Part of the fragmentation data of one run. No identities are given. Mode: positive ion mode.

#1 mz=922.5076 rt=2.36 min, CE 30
Ion m/z = 184.073,185.077,104.107,125.000,804.426,586.692
int = 100,3,2,1,1,1

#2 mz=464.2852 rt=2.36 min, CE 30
Ion m/z = 97.064,184.075,199.187,313.262,101.059
int = 100,59,55,53,52

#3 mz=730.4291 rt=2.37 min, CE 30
Ion m/z = 184.073,547.332,86.096,455.968,546.329,269.811,282.272,129.029,716.413,108.145
int = 100,5,4,3,3,3,2,2,2,2

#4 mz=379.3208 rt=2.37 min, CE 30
Ion m/z = 184.073,99.044,59.060,76.905,168.147
int = 100,67,53,48,45

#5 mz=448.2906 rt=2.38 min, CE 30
Ion m/z = 88.112,99.044,51.040,50.079
int = 100,46,25,23

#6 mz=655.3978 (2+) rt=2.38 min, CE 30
Ion m/z = 655.401,184.073,216.123,548.339,184.170,1127.635,407.253,406.750,629.331,376.269,1012.595,202.107,328.983,504.803
int = 100,77,64,26,20,12,12,11,11,10,10,9,9,9

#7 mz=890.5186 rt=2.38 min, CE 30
Ion m/z = 184.073,890.523,185.077,125.000,104.107,253.961,872.501
int = 100,4,2,2,2,1,1

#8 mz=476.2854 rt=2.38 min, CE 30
Ion m/z = 88.111,233.154,300.898,364.175,201.237,469.271,84.081
int = 100,75,69,65,54,54,53

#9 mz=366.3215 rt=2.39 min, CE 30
Ion m/z = 85.101,71.085,57.070,184.074,97.064,65.909,123.078,239.097,251.254,139.076
int = 100,97,61,61,52,43,39,38,36,35

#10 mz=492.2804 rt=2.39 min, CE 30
Ion m/z = 363.171,97.065,88.113,283.328
int = 100,37,33,31

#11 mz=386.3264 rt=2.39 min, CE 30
Ion m/z = 88.112,331.128,386.329,85.028,73.960,254.858,109.064,101.116
int = 100,79,67,48,44,43,37,34

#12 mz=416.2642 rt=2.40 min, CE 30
Ion m/z = 119.086,88.112,134.995,136.913,188.818
int = 100,55,33,30,30

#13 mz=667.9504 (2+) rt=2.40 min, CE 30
Ion m/z = 184.073,667.951,1151.730,1152.734,517.356,385.270,202.107,868.552,476.316,517.857,375.766,284.186,485.285,184.169
int = 100,81,25,19,13,13,12,10,10,9,7,7,7,6

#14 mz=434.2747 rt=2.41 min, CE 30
Ion m/z = 88.112,184.073,99.044,111.080,427.265,97.065,115.076,408.128
int = 100,82,76,73,65,65,59,59

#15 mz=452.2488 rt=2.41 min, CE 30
Ion m/z = 311.259,133.086,88.112,295.724,192.926,111.091
int = 100,97,71,69,66,58

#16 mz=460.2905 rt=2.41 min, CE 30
Ion m/z = 119.086,88.112,93.431,50.725,53.643,91.709,78.344,51.133
int = 100,29,27,24,22,22,21,20

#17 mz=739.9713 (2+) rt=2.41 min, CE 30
Ion m/z = 184.073,739.971,184.170,589.376,689.930,1295.774,557.337,680.392,185.077,589.877,690.436,1296.770,357.203
int = 100,65,14,12,9,9,7,7,6,6,6,5,5

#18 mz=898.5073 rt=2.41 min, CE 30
Ion m/z = 184.073,322.794,205.386,98.165,136.753
int = 100,2,2,2,2

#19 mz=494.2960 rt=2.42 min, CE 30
Ion m/z = 184.073,104.107,102.091,123.117,334.727
int = 100,52,37,35,31

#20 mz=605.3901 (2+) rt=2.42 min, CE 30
Ion m/z = 184.073,605.389,216.124,184.170,555.345,454.797,495.396,397.781,158.033,159.066,510.651,174.939,331.223,131.331
int = 100,90,23,14,14,11,10,9,9,9,9,8,8,8

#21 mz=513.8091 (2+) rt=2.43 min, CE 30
Ion m/z = 513.808,246.134,216.123,123.116,391.745,406.751,284.684,699.408,285.185,485.289,202.108,407.252,284.186,729.418
int = 100,99,83,66,50,46,29,28,27,24,24,24,21,19

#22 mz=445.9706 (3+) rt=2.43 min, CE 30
Ion m/z = 334.727,445.972,202.108,585.380,576.371,576.867,335.229,284.185,485.285,234.177,193.139,476.317,336.498,471.545
int = 100,85,65,57,48,42,39,23,21,19,17,16,15,15

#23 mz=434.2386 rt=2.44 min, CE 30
Ion m/z = 88.112,184.074,97.065,332.750
int = 100,86,60,45

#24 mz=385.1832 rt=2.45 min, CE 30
Ion m/z = 88.112,59.060,123.041,97.065,109.065,371.303
int = 100,93,90,86,74,63

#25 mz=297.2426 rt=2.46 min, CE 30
Ion m/z = 95.086,62.060,279.231,109.101,123.080,120.080,123.117,294.845,121.102,72.920
int = 100,80,64,59,57,51,48,46,42,40

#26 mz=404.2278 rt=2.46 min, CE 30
Ion m/z = 88.112,113.060,101.059,99.044,115.076,144.094
int = 100,60,52,49,47,37

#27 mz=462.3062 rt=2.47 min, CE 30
Ion m/z = 102.127,113.060,59.060,97.065,300.276,88.112,89.036,58.004,173.850
int = 100,100,99,85,75,75,70,68,64

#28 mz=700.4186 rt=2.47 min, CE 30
Ion m/z = 184.073,185.078,399.490
int = 100,3,2

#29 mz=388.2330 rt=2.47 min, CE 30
Ion m/z = 88.112,269.248,184.073,121.101
int = 100,47,35,30

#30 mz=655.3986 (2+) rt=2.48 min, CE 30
Ion m/z = 655.396,184.073,216.123,548.334,360.167,202.107,184.170,476.318,1012.597,406.747,1126.634,605.351,504.804,548.836
int = 100,60,43,25,22,22,20,16,14,14,12,11,10,9

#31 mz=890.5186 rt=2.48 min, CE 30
Ion m/z = 184.073,890.513,125.000,104.107,185.076
int = 100,4,4,2,2

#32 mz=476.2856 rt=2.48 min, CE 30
Ion m/z = 375.264,169.086,233.151,84.081,100.958,364.174,222.816,383.213,130.970
int = 100,71,53,50,49,48,44,42,42

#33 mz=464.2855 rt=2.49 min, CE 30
Ion m/z = 233.908,95.086,88.112,113.060,128.053,72.924,109.063
int = 100,98,90,85,84,79,67

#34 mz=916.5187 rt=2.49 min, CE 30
Ion m/z = 184.073,733.453,184.042,421.290,151.822,318.306,610.707,246.884
int = 100,4,4,4,3,3,3,3

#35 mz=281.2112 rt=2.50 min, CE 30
Ion m/z = 104.993,123.081,256.715
int = 100,27,23

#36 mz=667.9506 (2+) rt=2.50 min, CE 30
Ion m/z = 184.073,667.951,1151.729,1152.733,517.355,476.316,385.269,284.186,202.108,868.557,184.169,517.857,869.555,485.288
int = 100,52,17,9,7,5,5,5,4,4,3,3,3,3

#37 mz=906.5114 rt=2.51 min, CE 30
Ion m/z = 184.073,185.077,125.000,723.446,104.107,807.747,847.410,801.911
int = 100,3,3,2,2,1,1,1

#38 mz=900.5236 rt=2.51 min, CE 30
Ion m/z = 184.073,900.511,185.077,757.938,224.061,247.080,104.107
int = 100,3,3,2,2,1,1

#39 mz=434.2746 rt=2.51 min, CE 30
Ion m/z = 88.112,116.884,101.060,292.715,185.029,155.069,210.952,156.925
int = 100,76,73,69,64,58,58,57

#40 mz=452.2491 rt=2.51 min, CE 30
Ion m/z = 59.060,269.459,52.668,239.150,106.465,93.077
int = 100,92,90,86,84,80

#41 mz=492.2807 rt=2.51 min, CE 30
Ion m/z = 363.172,97.065,88.112,307.110,142.906
int = 100,75,42,41,34

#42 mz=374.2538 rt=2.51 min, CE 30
Ion m/z = 88.112,184.075,74.097,95.085,113.060,307.142,97.065,113.981,270.332,169.087
int = 100,69,58,55,55,54,46,46,45,44

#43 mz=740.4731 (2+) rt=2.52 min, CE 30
Ion m/z = 184.073,740.477,184.170,589.381,690.430,548.335,589.883,689.926,548.848,1012.615,185.078,681.356,328.233
int = 100,56,32,14,11,9,9,7,7,7,6,5,5

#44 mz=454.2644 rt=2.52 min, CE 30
Ion m/z = 89.060,85.101,71.086,88.112,239.149,133.086,57.070,50.006
int = 100,74,58,49,41,40,40,37

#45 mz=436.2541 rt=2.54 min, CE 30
Ion m/z = 283.816,394.960,97.065,184.073,104.868,415.942,273.834,201.235,75.092,416.503,235.945,111.066,160.021,66.978
int = 100,97,95,92,92,87,86,86,86,86,85,85,84,80

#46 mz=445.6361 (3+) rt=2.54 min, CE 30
Ion m/z = 445.639,334.729,585.375,202.108,335.228,576.372,576.875,412.262,284.185
int = 100,100,81,43,40,39,38,35,31

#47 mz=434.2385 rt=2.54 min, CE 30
Ion m/z = 184.073,88.112,99.044,316.249
int = 100,98,76,67

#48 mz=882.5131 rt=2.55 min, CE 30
Ion m/z = 184.073,104.108,208.253,185.076
int = 100,2,2,2

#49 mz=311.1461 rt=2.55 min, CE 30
Ion m/z = 109.101,95.086,311.143,137.132,123.080,253.145,69.060,197.931,191.055
int = 100,89,68,58,58,57,51,48,45

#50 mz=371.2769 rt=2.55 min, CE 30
Ion m/z = 371.275,195.287,71.309,71.314,67.168,52.196,103.788,154.952,70.484
int = 100,16,16,16,16,15,15,14,14

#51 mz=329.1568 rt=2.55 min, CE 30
Ion m/z = 187.112,143.115,82.127
int = 100,33,27

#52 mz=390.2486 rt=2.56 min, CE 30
Ion m/z = 88.112,113.059,123.116,59.060
int = 100,70,45,42

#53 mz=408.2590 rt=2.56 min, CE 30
Ion m/z = 113.060,120.985,242.857,58.936,101.060,99.044,208.204
int = 100,82,81,81,77,71,69

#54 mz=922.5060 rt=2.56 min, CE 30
Ion m/z = 184.073,184.043,125.000,443.885,607.214
int = 100,2,2,2,1

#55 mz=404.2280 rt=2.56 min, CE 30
Ion m/z = 88.112,99.045,57.969,97.065,305.271
int = 100,43,36,33,33

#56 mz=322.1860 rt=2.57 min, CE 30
Ion m/z = 71.085,57.070,85.101,83.086,99.044,68.895,301.688
int = 100,96,93,54,50,41,36

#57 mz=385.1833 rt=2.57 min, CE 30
Ion m/z = 109.066,97.065,59.060,169.989,164.867
int = 100,90,72,64,58

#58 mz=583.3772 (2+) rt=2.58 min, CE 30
Ion m/z = 583.377,216.123,123.117,982.583,375.767,476.318,868.555,202.107,983.587,334.729,476.820,284.185,485.284,869.551
int = 100,89,30,26,25,23,21,20,17,16,15,15,14,13

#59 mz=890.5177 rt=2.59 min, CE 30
Ion m/z = 184.073,125.000,890.515,707.445,104.107,185.076,789.496
int = 100,2,2,2,1,1,1

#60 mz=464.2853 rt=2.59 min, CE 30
Ion m/z = 88.112,99.043,106.943,102.092,200.133,197.225,145.151,170.031,139.139,224.839
int = 100,83,70,59,59,58,57,57,55,48

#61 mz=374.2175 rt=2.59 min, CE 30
Ion m/z = 123.080,123.116,88.112,184.073
int = 100,99,94,67

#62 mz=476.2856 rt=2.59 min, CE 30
Ion m/z = 88.112,72.434,284.200
int = 100,56,53

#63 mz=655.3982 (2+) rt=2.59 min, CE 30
Ion m/z = 184.073,655.398,216.123,184.169,548.337,504.805,202.107,1012.595,360.166,447.788,1013.604,605.354,285.182,356.704
int = 100,47,31,15,13,10,8,7,7,7,7,6,6,6

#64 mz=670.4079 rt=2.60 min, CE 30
Ion m/z = 184.073,102.091,185.077,86.096,84.988
int = 100,5,4,3,2

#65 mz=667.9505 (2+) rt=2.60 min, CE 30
Ion m/z = 667.951,184.073,517.357,1151.732,184.170,868.551,1152.728,517.858,476.318,202.107,385.270,375.767,618.409,617.904
int = 100,31,21,21,16,11,11,11,10,9,8,7,7,6

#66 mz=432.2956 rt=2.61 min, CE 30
Ion m/z = 88.112,119.085,111.117,59.060,67.063,328.136,135.080
int = 100,94,49,39,29,29,28

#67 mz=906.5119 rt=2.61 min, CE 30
Ion m/z = 184.073,125.000,723.444,185.077,104.106,201.062,509.914,115.886,160.846
int = 100,3,2,2,2,1,1,1,1

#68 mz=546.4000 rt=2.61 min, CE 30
Ion m/z = 184.073,89.060,133.085,119.085,86.096,185.077,528.345,104.107,88.111,291.231
int = 100,3,3,3,2,2,2,1,1,1

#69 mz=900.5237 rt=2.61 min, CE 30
Ion m/z = 184.073,185.077,900.521,125.000
int = 100,3,2,1

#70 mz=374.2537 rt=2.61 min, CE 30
Ion m/z = 88.112,184.074,97.065,123.117,169.086,111.080,74.096,102.093,51.898,62.925,123.080
int = 100,94,88,82,78,77,70,67,63,54,53

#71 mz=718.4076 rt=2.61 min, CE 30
Ion m/z = 184.073,202.107,86.096,184.043,102.091,185.077,350.022
int = 100,4,3,2,2,2,2

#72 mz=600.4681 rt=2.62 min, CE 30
Ion m/z = 89.060,133.086,85.102,119.086,184.074,177.112
int = 100,76,33,32,31,25

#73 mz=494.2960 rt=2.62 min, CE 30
Ion m/z = 181.199,97.065,234.875,62.002,155.024
int = 100,92,90,81,80

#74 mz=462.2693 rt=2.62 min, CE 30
Ion m/z = 88.112,334.729,123.116,101.060,102.128,102.091,123.081,258.171,259.853,171.069,343.249,83.877
int = 100,65,64,60,55,53,49,47,47,44,40,39

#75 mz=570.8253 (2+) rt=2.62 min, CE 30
Ion m/z = 133.086,216.124,123.117,371.227,184.073,284.681,463.767,291.008,279.907,300.877
int = 100,82,63,32,31,28,23,22,21,21

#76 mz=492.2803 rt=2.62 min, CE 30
Ion m/z = 99.043,213.248,167.925,101.060,54.070,59.050
int = 100,93,81,79,78,78

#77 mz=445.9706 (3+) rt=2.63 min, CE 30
Ion m/z = 334.728,445.971,585.376,202.107,576.368,335.232,234.178,576.874,284.186,284.684,485.283,586.378,285.187,412.273
int = 100,92,48,41,40,38,28,23,20,19,19,15,14,11

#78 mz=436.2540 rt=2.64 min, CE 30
Ion m/z = 88.112,184.074,123.064,80.906,178.890
int = 100,80,72,69,68

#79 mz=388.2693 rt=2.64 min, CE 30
Ion m/z = 88.112,212.208,184.073,99.101,123.117,76.063,236.862
int = 100,34,32,30,28,28,27

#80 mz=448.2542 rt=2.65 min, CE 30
Ion m/z = 88.112,50.955,368.451,329.078
int = 100,27,27,26

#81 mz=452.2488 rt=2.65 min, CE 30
Ion m/z = 89.059,97.065,184.075,58.511,59.479,71.141
int = 100,71,71,62,59,54

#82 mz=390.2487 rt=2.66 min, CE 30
Ion m/z = 102.091,123.117,88.112,344.014
int = 100,89,70,45

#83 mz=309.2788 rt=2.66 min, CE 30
Ion m/z = 123.117,137.132,135.116,309.281,127.112,109.101,95.086,139.111,155.143,78.039,91.884
int = 100,90,52,51,51,51,46,40,40,32,31

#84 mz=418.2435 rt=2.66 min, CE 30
Ion m/z = 88.112,97.065,236.924,270.088
int = 100,82,50,46

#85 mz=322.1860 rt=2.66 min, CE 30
Ion m/z = 71.085,85.101,99.044,69.941
int = 100,68,65,55

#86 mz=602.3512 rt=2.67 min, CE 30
Ion m/z = 119.085,419.276,271.137,133.065,133.087,112.114
int = 100,11,9,8,6,6

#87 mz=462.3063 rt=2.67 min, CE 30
Ion m/z = 88.112,99.044,176.076,123.081,323.170,97.064,69.882
int = 100,80,64,57,57,56,56

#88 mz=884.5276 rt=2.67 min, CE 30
Ion m/z = 184.073,185.077,884.531,104.107,666.335,866.527,223.983
int = 100,4,3,2,2,2,2

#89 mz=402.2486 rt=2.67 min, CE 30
Ion m/z = 88.112,370.447,142.038,184.073,169.014
int = 100,54,51,48,46

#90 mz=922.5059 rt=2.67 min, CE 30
Ion m/z = 184.073,185.077,125.000,640.365,104.107,386.794,175.094,520.729,320.685
int = 100,4,2,2,2,1,1,1,1

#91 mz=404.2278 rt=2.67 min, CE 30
Ion m/z = 88.112,59.061,185.080,290.189,110.843
int = 100,60,47,43,37

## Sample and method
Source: Caenorhabditis elegans
Mass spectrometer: Thermo Orbitrap ID-X Tribrid
Run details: genotype: osm-8(dr170) ptr-23(dr180) double mutant; medium: NGM plates with OP50, 51 mM NaCl; material: whole worms (day 1 adults); time: day 1 adult; method: positive mode lipidomics, C18; sample source: C.Elegans tissue
Dataset: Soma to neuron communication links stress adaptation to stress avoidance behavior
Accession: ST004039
